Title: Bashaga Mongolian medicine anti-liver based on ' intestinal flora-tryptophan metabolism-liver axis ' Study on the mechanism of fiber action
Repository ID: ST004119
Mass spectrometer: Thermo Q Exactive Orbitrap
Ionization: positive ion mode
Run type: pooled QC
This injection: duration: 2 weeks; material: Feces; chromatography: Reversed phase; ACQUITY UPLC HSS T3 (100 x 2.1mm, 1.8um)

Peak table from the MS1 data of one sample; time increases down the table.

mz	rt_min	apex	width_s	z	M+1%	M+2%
586.359	6.53	1.9e5	24	-	-	-
484.242	6.53	1.5e5	11	-	-	-
462.259	6.57	2.4e6	11	1	21	-
326.378	6.57	1.5e6	9	1	22	-
879.547	6.57	1.5e6	9	1	57	-
445.368	6.57	1.1e6	9	1	30	-
268.115	6.57	8.0e5	11	2	30	-
251.128	6.57	6.9e5	9	-	-	-
260.129	6.57	5.6e5	20	2	20	-
440.246	6.57	4.5e5	11	-	-	-
289.629	6.57	3.4e5	13	-	-	-
233.190	6.57	3.1e5	11	-	-	-
110.068	6.57	2.7e5	7	-	-	-
391.336	6.57	2.6e5	9	-	-	-
268.263	6.57	2.1e5	13	-	-	-
280.642	6.57	1.8e5	9	-	-	-
265.180	6.57	1.8e5	28	-	-	-
309.243	6.57	1.7e5	20	-	-	-
325.238	6.61	1.3e6	11	-	-	-
353.269	6.64	2.3e6	11	1	20	-
300.326	6.64	1.1e6	9	1	30	-
393.261	6.64	9.9e5	11	-	-	-
400.342	6.64	9.3e5	11	1	22	-
455.316	6.64	8.7e5	11	1	27	-
307.227	6.64	3.8e5	11	-	-	-
580.342	6.64	3.7e5	9	-	-	-
200.228	6.64	3.7e5	37	-	-	-
427.208	6.64	3.5e5	9	-	-	-
277.180	6.64	3.5e5	13	-	-	-
261.222	6.64	3.4e5	11	-	-	-
132.035	6.64	2.6e5	71	-	-	-
154.005	6.64	2.6e5	17	-	-	-
513.319	6.64	2.3e5	24	-	-	-
335.258	6.64	2.3e5	13	-	-	-
674.469	6.64	2.3e5	11	-	-	-
200.230	6.64	2.2e5	17	-	-	-
661.406	6.64	2.1e5	15	-	-	-
364.233	6.64	1.7e5	33	-	-	-
200.250	6.64	1.6e5	30	-	-	-
515.297	6.64	1.6e5	20	-	-	-
482.325	6.68	1.5e6	7	-	-	-
544.340	6.68	1.4e6	7	1	29	-
337.237	6.68	8.4e5	9	-	-	-
421.347	6.68	7.8e5	11	1	32	-
415.189	6.68	6.8e5	7	-	-	-
431.316	6.68	5.5e5	11	-	-	-
591.335	6.68	4.2e5	13	-	-	-
656.349	6.68	3.4e5	9	-	-	-
832.453	6.68	3.0e5	20	-	-	-
495.309	6.68	3.0e5	20	-	-	-
688.447	6.68	2.9e5	20	-	-	-
427.285	6.68	2.6e5	7	-	-	-
573.317	6.68	2.5e5	11	-	-	-
319.227	6.68	2.5e5	9	-	-	-
333.205	6.68	2.0e5	26	-	-	-
341.305	6.68	1.6e5	33	-	-	-
130.164	6.68	1.5e5	28	-	-	-
330.337	6.72	6.7e5	13	-	-	-
582.343	6.75	1.2e6	13	-	-	-
459.347	6.75	8.6e5	9	1	38	-
316.321	6.75	5.4e5	11	-	-	-
170.097	6.75	5.1e5	30	-	-	-
395.331	6.75	4.0e5	17	-	-	-
453.337	6.75	2.3e5	28	-	-	-
302.186	6.75	2.1e5	28	-	-	-
233.154	6.75	1.7e5	24	-	-	-
321.258	6.79	2.4e6	9	-	-	-
215.180	6.79	2.1e6	9	1	14	-
243.211	6.79	2.0e6	9	-	-	-
490.246	6.79	1.6e6	9	-	-	-
423.326	6.79	1.4e6	20	1	31	-
257.154	6.79	1.4e6	7	-	-	-
195.138	6.79	1.3e6	9	-	-	-
415.282	6.79	1.3e6	9	-	-	-
488.246	6.79	1.3e6	9	-	-	-
229.195	6.79	1.2e6	9	-	-	-
221.154	6.79	1.2e6	9	-	-	-
189.164	6.79	1.2e6	9	-	-	-
275.201	6.79	1.0e6	11	-	-	-
291.196	6.79	9.9e5	11	-	-	-
135.117	6.79	9.2e5	9	-	-	-
161.133	6.79	9.0e5	9	-	-	-
247.169	6.79	8.8e5	9	-	-	-
175.148	6.79	8.7e5	11	-	-	-
203.180	6.79	7.9e5	9	-	-	-
201.164	6.79	7.4e5	11	-	-	-
147.117	6.79	7.3e5	11	-	-	-
529.272	6.79	7.1e5	7	-	-	-
492.241	6.79	6.9e5	7	-	-	-
149.133	6.79	6.3e5	9	-	-	-
207.138	6.79	6.2e5	9	-	-	-
133.101	6.79	6.0e5	11	-	-	-
261.185	6.79	5.9e5	7	-	-	-
411.358	6.79	5.9e5	11	-	-	-
301.216	6.79	5.6e5	9	-	-	-
263.201	6.79	5.4e5	11	-	-	-
436.282	6.79	5.4e5	11	-	-	-
239.143	6.79	4.8e5	9	-	-	-
181.122	6.79	4.6e5	11	-	-	-
249.185	6.79	4.6e5	9	-	-	-
